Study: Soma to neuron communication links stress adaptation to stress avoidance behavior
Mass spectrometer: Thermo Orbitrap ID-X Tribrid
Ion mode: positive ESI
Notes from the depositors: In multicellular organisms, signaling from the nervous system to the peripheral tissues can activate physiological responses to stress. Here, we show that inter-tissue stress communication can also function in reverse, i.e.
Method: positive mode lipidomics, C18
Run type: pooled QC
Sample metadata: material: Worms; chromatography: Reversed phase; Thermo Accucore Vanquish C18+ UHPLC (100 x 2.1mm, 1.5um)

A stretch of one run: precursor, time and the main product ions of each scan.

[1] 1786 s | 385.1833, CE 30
m/z 67.972=64; 97.064=100; 109.065=78; 123.041=66; 266.020=59; 325.801=66; 368.173=66.

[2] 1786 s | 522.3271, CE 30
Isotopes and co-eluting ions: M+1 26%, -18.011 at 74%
m/z 82.933=57; 88.112=68; 99.044=100; 113.060=68.

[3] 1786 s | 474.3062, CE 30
m/z 74.097=57; 88.112=100; 97.065=55; 349.863=50; 456.345=53.

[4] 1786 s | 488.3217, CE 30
m/z 67.012=55; 88.112=100; 100.949=56; 102.128=62; 175.134=57.

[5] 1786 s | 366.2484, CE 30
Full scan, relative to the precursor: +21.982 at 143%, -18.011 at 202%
m/z 55.321=75; 76.341=72; 133.784=100; 331.837=90.

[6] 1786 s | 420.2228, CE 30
m/z 97.065=100; 203.027=91; 283.945=80.

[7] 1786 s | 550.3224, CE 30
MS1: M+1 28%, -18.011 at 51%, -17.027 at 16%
m/z 72.666=100; 82.657=75; 223.989=83; 251.401=75; 298.909=79; 323.782=79.

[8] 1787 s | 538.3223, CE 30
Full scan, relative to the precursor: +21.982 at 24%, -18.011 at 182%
m/z 58.927=84; 63.000=77; 71.084=92; 82.897=100; 349.794=90; 363.234=86; 422.088=92; 472.360=93.

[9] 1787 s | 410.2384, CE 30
m/z 68.153=97; 102.086=100; 139.702=87; 310.493=100.

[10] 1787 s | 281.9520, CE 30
m/z 50.354=22; 58.709=21; 58.738=25; 82.316=21; 83.756=23; 104.992=100; 167.279=27; 171.702=20.

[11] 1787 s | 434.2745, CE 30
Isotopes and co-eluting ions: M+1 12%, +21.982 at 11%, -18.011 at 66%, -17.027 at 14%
m/z 63.944=43; 74.097=100; 88.112=84; 113.060=54; 118.900=44; 169.085=46; 183.859=48; 324.955=49.

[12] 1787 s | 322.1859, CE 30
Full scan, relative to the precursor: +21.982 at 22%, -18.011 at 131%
m/z 70.069=94; 161.115=100.

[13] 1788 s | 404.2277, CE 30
m/z 61.485=28; 77.851=28; 88.112=100; 174.608=29; 192.948=28; 280.746=23.

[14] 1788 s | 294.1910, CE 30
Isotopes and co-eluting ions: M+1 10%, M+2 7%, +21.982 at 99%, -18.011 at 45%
m/z 57.067=79; 69.754=82; 90.013=100.

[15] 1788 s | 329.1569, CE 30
m/z 105.024=78; 154.920=80; 165.154=76; 278.743=100.

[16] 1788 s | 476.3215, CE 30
m/z 51.530=77; 55.742=71; 60.713=76; 74.096=89; 88.112=76; 91.658=76; 99.044=100; 213.438=74.

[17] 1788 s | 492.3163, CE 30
m/z 54.048=46; 59.060=77; 74.096=55; 88.112=100; 97.065=58; 115.075=66; 155.080=51; 297.163=48; 410.657=57; 446.315=52.

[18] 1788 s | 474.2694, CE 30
m/z 74.096=51; 88.112=100; 102.884=38; 294.028=39; 324.335=42.

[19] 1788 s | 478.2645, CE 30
m/z 88.112=100; 113.059=87; 145.130=95; 458.347=89.

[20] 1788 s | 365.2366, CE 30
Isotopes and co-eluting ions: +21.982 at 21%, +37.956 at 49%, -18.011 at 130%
m/z 59.060=100; 74.003=52; 84.021=54; 104.992=60; 199.110=49; 209.874=50; 341.333=63.

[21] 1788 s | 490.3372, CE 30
m/z 74.097=31; 88.112=100; 93.337=29; 97.065=31; 127.803=26; 188.502=31.

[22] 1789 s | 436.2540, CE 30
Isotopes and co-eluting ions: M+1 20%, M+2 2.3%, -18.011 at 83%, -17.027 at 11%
m/z 57.995=73; 59.974=77; 63.024=69; 74.096=100; 99.044=87.

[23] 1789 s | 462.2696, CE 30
m/z 83.112=34; 88.112=100; 99.044=38; 102.128=48.

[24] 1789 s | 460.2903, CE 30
m/z 83.097=45; 88.112=100; 102.128=68; 115.886=42; 119.086=72; 165.203=35.

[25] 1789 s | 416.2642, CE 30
m/z 67.338=34; 70.912=40; 88.112=100; 150.386=39; 206.663=44; 251.248=36.

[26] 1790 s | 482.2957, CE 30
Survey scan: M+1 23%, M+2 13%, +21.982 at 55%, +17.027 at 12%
m/z 53.977=83; 62.665=92; 88.112=100; 105.617=91; 111.405=74; 119.215=68; 130.383=85; 293.448=88.

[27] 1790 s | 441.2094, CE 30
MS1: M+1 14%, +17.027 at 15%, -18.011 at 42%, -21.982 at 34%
m/z 59.060=100; 123.082=81; 148.126=81; 309.319=79; 408.814=92.

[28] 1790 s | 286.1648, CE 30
m/z 89.283=100; 89.735=76; 105.247=96; 181.904=95.

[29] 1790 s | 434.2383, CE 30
m/z 62.910=36; 68.899=39; 74.096=58; 88.112=100; 113.060=43; 169.085=46; 354.690=50.

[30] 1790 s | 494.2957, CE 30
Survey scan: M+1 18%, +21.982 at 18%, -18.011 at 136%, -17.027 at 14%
m/z 113.059=73; 115.075=100; 139.098=79; 141.914=76; 151.877=72; 223.890=71; 445.374=69.

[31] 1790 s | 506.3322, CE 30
m/z 66.572=39; 78.356=44; 83.717=39; 88.112=100; 97.065=48; 99.044=60.

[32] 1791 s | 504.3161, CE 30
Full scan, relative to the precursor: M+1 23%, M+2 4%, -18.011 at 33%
m/z 59.060=56; 88.112=100; 102.128=41; 113.059=39; 406.096=39.

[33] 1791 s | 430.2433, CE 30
m/z 88.112=100; 98.006=36; 121.118=36; 131.935=36.

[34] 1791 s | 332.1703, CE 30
m/z 88.112=82; 95.086=67; 101.060=66; 112.106=51; 165.165=64; 166.903=61; 169.086=100; 185.844=66; 229.111=52; 238.944=68; 275.981=70.

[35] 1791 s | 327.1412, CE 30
m/z 79.803=100; 168.167=92; 170.986=90; 223.179=91.

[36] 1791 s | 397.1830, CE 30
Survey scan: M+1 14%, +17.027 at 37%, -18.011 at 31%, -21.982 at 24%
m/z 68.058=88; 71.961=79; 75.849=79; 81.422=100; 91.832=93; 127.721=89; 391.622=80.

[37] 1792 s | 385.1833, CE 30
m/z 79.894=87; 80.004=85; 97.065=94; 123.081=100.

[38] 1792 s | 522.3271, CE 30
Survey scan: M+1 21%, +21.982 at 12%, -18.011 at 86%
m/z 88.112=87; 97.065=60; 99.044=100; 120.099=73; 142.916=64; 456.270=75.

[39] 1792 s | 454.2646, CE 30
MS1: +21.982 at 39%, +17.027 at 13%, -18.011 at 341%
m/z 54.056=90; 59.332=100; 65.288=86; 75.586=79; 90.450=79; 160.279=86; 211.283=77; 229.733=79; 314.798=80.

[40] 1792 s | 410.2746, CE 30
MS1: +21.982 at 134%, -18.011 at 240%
m/z 68.324=77; 71.359=100; 151.745=80; 196.336=87; 223.710=76; 347.280=74.

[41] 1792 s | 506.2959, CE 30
m/z 88.112=100; 97.065=65; 98.984=34; 234.064=44.

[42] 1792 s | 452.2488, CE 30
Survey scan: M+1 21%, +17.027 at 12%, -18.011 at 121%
m/z 80.060=86; 87.900=95; 212.204=88; 227.106=79; 235.838=82; 249.315=100; 279.349=97.

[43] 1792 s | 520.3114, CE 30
m/z 88.112=100; 97.064=74; 123.080=74; 152.842=58; 292.787=59; 338.400=56; 475.530=66.

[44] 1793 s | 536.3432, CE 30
m/z 63.065=69; 88.112=94; 111.080=83; 429.357=100.

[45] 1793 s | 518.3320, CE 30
m/z 60.449=43; 60.560=51; 64.196=51; 88.112=100; 101.449=52; 301.363=53.

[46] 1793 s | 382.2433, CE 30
m/z 52.994=98; 59.961=100; 95.038=92; 134.071=90; 266.959=97; 311.011=82; 330.758=84; 344.957=83.

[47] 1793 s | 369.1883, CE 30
m/z 52.862=67; 55.090=74; 64.659=82; 67.687=87; 71.410=76; 78.128=68; 81.418=77; 94.038=79; 123.080=100; 229.683=93; 333.762=86.

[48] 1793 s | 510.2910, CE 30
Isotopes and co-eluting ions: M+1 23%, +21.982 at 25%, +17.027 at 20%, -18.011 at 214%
m/z 59.060=93; 65.196=83; 176.286=100; 202.034=73; 204.727=83; 213.547=85; 232.309=86; 327.414=77; 364.193=83.

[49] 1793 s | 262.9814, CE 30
m/z 55.070=26; 84.182=22; 86.531=25; 104.992=100; 132.139=34; 154.504=26.

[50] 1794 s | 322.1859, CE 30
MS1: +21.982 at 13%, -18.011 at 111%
m/z 57.033=78; 81.952=81; 259.152=76; 318.745=100.

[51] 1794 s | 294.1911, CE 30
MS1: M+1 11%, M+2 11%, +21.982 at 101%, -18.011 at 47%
m/z 51.216=95; 96.934=88; 99.504=84; 207.102=100; 255.401=96.

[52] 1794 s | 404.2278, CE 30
m/z 59.060=34; 64.854=30; 84.670=31; 88.112=100; 91.486=36; 111.080=29; 139.367=30; 396.563=30.

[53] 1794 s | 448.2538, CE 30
m/z 73.895=19; 88.111=100; 113.060=26; 138.930=20.

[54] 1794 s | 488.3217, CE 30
m/z 68.943=37; 79.005=32; 88.112=100; 90.962=37; 123.081=50; 181.841=33; 438.510=39; 464.786=39.

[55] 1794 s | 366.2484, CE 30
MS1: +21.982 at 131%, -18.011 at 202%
m/z 66.916=88; 113.060=97; 167.196=100; 234.013=90.

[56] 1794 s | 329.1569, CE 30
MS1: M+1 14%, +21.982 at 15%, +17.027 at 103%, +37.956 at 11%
m/z 54.857=80; 56.356=87; 80.965=100; 85.822=80; 91.887=89; 129.378=97; 133.732=80; 250.252=85.

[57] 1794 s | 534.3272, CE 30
m/z 59.061=87; 88.112=100; 115.075=74; 328.020=68.

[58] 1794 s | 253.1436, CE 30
m/z 52.972=69; 74.997=72; 179.005=59; 196.083=71; 253.141=100.

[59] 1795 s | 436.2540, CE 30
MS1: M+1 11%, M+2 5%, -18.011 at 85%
m/z 77.937=58; 97.064=100; 99.044=71; 168.013=66; 381.962=59.

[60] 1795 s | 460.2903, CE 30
m/z 88.112=79; 104.028=85; 119.085=100; 198.844=79; 210.222=66; 236.749=68; 425.118=72.
